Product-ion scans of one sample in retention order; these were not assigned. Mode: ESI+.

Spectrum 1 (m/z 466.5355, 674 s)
strong (>30%): 466.5387
medium (5-30%): 135.0025 137.1286 138.1010 155.0329 156.9918 161.1332 162.9956 209.1843 212.2399 213.2373 242.2849 254.1088 256.2712 331.1948 357.3352 392.3541 411.2348 419.2628 445.4054 453.1958 464.5174

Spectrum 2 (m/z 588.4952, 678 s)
strong (>30%): 588.4962
medium (5-30%): 124.0868 125.0715 130.9703 148.9822 164.9271 246.9353 249.1078 256.9489 276.1545 305.2821 321.0894 324.2100 325.3062 332.2840 409.2653 490.4095 494.5627 556.4729 585.4932 586.5422 586.5981

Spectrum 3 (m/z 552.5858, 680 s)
strong (>30%): 288.1946
medium (5-30%): 69.8942 133.0889 144.0764 155.0700 163.0691 173.0841 224.1121 254.2815 260.1711 270.2477 282.3186 288.3398 289.1986 296.3023 296.3263 361.1553 494.5644 510.5563 511.5743 531.4089 550.6164

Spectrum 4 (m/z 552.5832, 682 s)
strong (>30%): 219.0933 288.1982 492.5479 493.5551 494.5572 510.5609 532.5518 534.5639 550.6350
medium (5-30%): 116.1446 127.1541 189.0486 242.2813 251.1259 254.2934 260.1596 265.2772 282.3091 286.3210 296.3326 348.3400 534.6217

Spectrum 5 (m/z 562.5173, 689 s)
strong (>30%): 562.5170
medium (5-30%): 118.0656 124.0832 149.0235 153.0861 189.1682 215.2474 265.1901 282.2827 282.3221 284.2967 284.7829 293.1353 314.2626 489.4901 494.5385 501.3470 517.4116 520.5731 522.5716 560.4000 560.5397

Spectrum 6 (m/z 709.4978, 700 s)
strong (>30%): 641.5138 642.5117
medium (5-30%): 181.1175 191.1478 256.2386 270.2503 282.2822 283.2671 284.2594 333.2626 341.2422 358.2456 382.2722 436.4471 465.3004 494.0693 510.5628 511.5682 628.1575 643.5175 645.5364 667.2394

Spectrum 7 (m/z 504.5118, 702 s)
strong (>30%): 504.5150
medium (5-30%): 105.0685 110.0695 111.0812 122.0729 124.0886 147.1197 226.2532 240.2619 241.1439 246.1048 255.0595 293.2063 301.2042 311.1584 353.1270 395.2878 427.9427 445.3118 449.3730 485.5174 502.7313

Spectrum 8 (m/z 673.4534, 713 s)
strong (>30%): 119.0959 165.0881 174.0509 198.9989 277.1729 293.1898 308.2868 312.2959 336.1943 336.3255 409.4062 415.2588 436.4062 571.1276 604.5317 615.4950 616.5056 652.6141 653.7466 670.4921 670.6414 671.1974

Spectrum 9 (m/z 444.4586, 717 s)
strong (>30%): 444.4589
medium (5-30%): 107.0689 112.1105 116.8938 123.0813 162.9995 168.0435 251.0259 259.1145 265.2489 286.2278 291.2231 310.0421 317.1666 329.1653 341.2104 345.1948 359.0209 389.3012 394.7047 401.2316 442.3571

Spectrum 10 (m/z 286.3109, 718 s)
strong (>30%): 175.0639 186.0557 188.0708
medium (5-30%): 107.0832 123.0900 146.0623 147.0774 148.0764 161.8050 161.9239 176.0737 178.0547 189.0778 190.0788 191.0934 200.0689 201.0790 203.1368 211.1005 244.1253 255.1364 271.1209

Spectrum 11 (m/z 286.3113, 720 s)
strong (>30%): 175.0635 186.0559
medium (5-30%): 88.9300 104.0485 117.0743 133.0519 133.1039 142.0746 147.0653 163.0997 174.0553 175.0979 180.1323 187.0864 188.0685 189.0655 199.0777 213.0748 214.0915 230.1243 230.1544 243.1399

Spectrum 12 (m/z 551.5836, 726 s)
strong (>30%): 282.2746 492.5502 510.5552
medium (5-30%): 99.0425 123.0803 144.1112 245.2189 254.2921 264.2668 270.3156 284.3252 286.3062 287.0903 296.3003 307.1901 377.1809 463.7475 493.5506 534.6544 535.5533 548.6060 551.5889

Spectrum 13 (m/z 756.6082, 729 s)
strong (>30%): 184.0735 688.6162 689.6232
medium (5-30%): 104.1070 126.8785 133.0874 146.9811 159.1130 166.0880 181.0854 183.0622 209.1177 220.9537 226.9984 257.2069 393.4091 510.5649 579.5087 590.5240 592.3649 619.6033 754.6416

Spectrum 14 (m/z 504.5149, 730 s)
strong (>30%): 504.5123
medium (5-30%): 124.0820 192.8557 205.0078 216.9305 222.1255 243.1021 256.3026 268.2090 296.3020 336.3474 349.3018 352.3547 368.1390 369.3490 427.3351 445.2538 463.3266 465.3183 474.7472 501.3381 502.4494

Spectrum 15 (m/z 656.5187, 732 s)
strong (>30%): 588.5310 589.5359
medium (5-30%): 95.0854 113.1396 124.0879 136.0875 177.1166 260.1674 281.2513 303.3090 306.9269 350.2717 377.2561 407.2409 432.3583 483.5401 522.5987 588.6717 589.0652 590.5513 653.6555 654.6830

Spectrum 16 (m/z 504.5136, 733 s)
strong (>30%): 504.5134
medium (5-30%): 107.0645 110.0717 124.0465 124.0863 134.9999 161.0823 163.0003 235.0132 251.1321 256.2546 323.1977 333.2047 367.2124 371.1692 405.3057 445.3624 458.4120 460.2549 481.5010 502.3261 502.9634

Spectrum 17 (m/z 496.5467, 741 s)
strong (>30%): 494.5674 496.5468
medium (5-30%): 128.1380 170.9030 254.2831 255.2854 268.3016 282.3153 454.4989 478.5350 494.7030
weak (<5%): 81.9479 97.1024 181.1288 196.1717 227.2597 238.2520 241.2651 269.1348 297.3368 371.1895 479.5314

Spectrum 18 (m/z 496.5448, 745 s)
strong (>30%): 254.2836 494.5658 496.5462
medium (5-30%): 162.9013 166.9704 174.0533 203.0938 240.2671 241.2675 255.2870 258.2805 268.2999 271.3003 272.3037 282.3187 455.4906 478.5349
weak (<5%): 109.0978 113.1163 176.0652 242.2865 256.3023

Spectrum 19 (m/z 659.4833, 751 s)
strong (>30%): 522.5920 591.4930 592.4951
medium (5-30%): 109.0981 127.1520 133.0877 150.1005 175.0306 217.0800 282.3163 290.1755 301.2085 311.2644 341.3070 355.1029 361.2326 393.1497 413.2607 448.3971 485.3567 534.5800 593.5162

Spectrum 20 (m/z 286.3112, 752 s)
strong (>30%): 175.0625 186.0560 188.0736
medium (5-30%): 132.0808 134.0619 146.0637 147.0687 162.0555 174.0533 176.0661 185.1286 187.0565 187.0973 189.0753 195.0319 196.1048 201.0832 202.0867 203.0944 242.1427 257.2045 284.3240

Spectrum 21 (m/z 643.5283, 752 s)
strong (>30%): 643.5280
medium (5-30%): 122.1063 127.1051 135.1157 141.0860 184.2156 237.1089 253.1402 264.2656 283.2613 286.9612 301.1397 312.3281 335.2552 345.1651 412.3604 417.3523 436.8348 487.4920 510.5583 641.4274 641.7179

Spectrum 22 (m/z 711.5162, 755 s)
strong (>30%): 643.5297 644.5375
medium (5-30%): 111.1130 125.0895 130.1031 160.1356 164.0429 166.0936 250.1479 301.2122 311.2471 327.2325 455.5104 465.4092 538.5922 539.6294 644.6822 645.6011 648.0782 672.6672 685.6329 708.6432

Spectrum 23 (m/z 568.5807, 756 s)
strong (>30%): 264.2681 568.5820
medium (5-30%): 130.0870 134.0870 143.0736 254.2543 265.2661 282.2803 282.3203 284.2297 300.2878 304.1235 312.3393 441.1572 445.2749 490.4759 509.2917 520.5726 525.6553 526.4759 550.5388 566.6203

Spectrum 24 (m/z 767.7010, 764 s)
strong (>30%): 260.1651
medium (5-30%): 164.0066 258.1477 259.1533 261.1672 262.1724 263.1743 508.5493 509.5430
weak (<5%): 125.0694 173.1502 216.9131 236.9067 260.2015 284.9558 305.2131 329.2081 339.2814 380.0341 444.1980 510.5520 522.6020

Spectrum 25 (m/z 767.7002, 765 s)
strong (>30%): 260.1637
medium (5-30%): 164.0104 258.1498 261.1671 262.1700 508.5391
weak (<5%): 113.1370 117.0930 124.0925 206.1440 216.9265 241.7826 261.1099 263.0536 281.0970 305.2323 348.2089 424.9287 524.5979 530.5168 538.5894 643.5430

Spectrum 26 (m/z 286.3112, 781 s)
strong (>30%): 175.0612 186.0564
medium (5-30%): 90.9754 90.9982 94.0669 104.9954 146.0579 147.0706 150.1006 162.0529 174.0519 176.0693 186.0996 188.0725 191.9902 199.0636 200.0698 202.0837 218.1210 231.1264 239.1158 246.1617

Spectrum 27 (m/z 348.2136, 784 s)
strong (>30%): 148.0870 230.1413
medium (5-30%): 81.8974 112.1187 121.9436 136.0483 162.1034 166.0985 193.0546 206.1579 207.1051 225.1398 231.1475 244.1447 248.1494 259.9498 269.1475 274.2159 294.1744 303.2856 304.1998 306.1165

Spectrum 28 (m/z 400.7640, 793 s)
strong (>30%): 184.0733 293.1497 339.2214 357.2305
medium (5-30%): 113.0677 117.9618 133.9671 181.0415 183.0514 185.0767 205.0474 220.9330 222.0423 232.0908 240.2250 317.1867 331.2157 341.2171 350.0036 350.2223 362.2571 378.2567

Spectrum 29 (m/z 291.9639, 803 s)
strong (>30%): 174.9016
medium (5-30%): 115.9591 140.9205 145.8975 149.1083 156.8869 158.9249 160.0497 176.9035 176.9738 186.9271 192.9086 193.1234 199.0604 205.9393 210.9210 219.1404 225.8854 250.9417 254.1462 275.9199 277.1065

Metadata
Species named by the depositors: Pseudomonas aeruginosa group
Mass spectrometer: maXis
Study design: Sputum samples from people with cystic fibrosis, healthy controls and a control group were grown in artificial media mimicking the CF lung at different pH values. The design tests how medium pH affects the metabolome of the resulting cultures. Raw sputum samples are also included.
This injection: setting: pH 8; health: cystic fibrosis; material: sputum culture in artificial CF medium
Dataset: WinCF pH Experiments
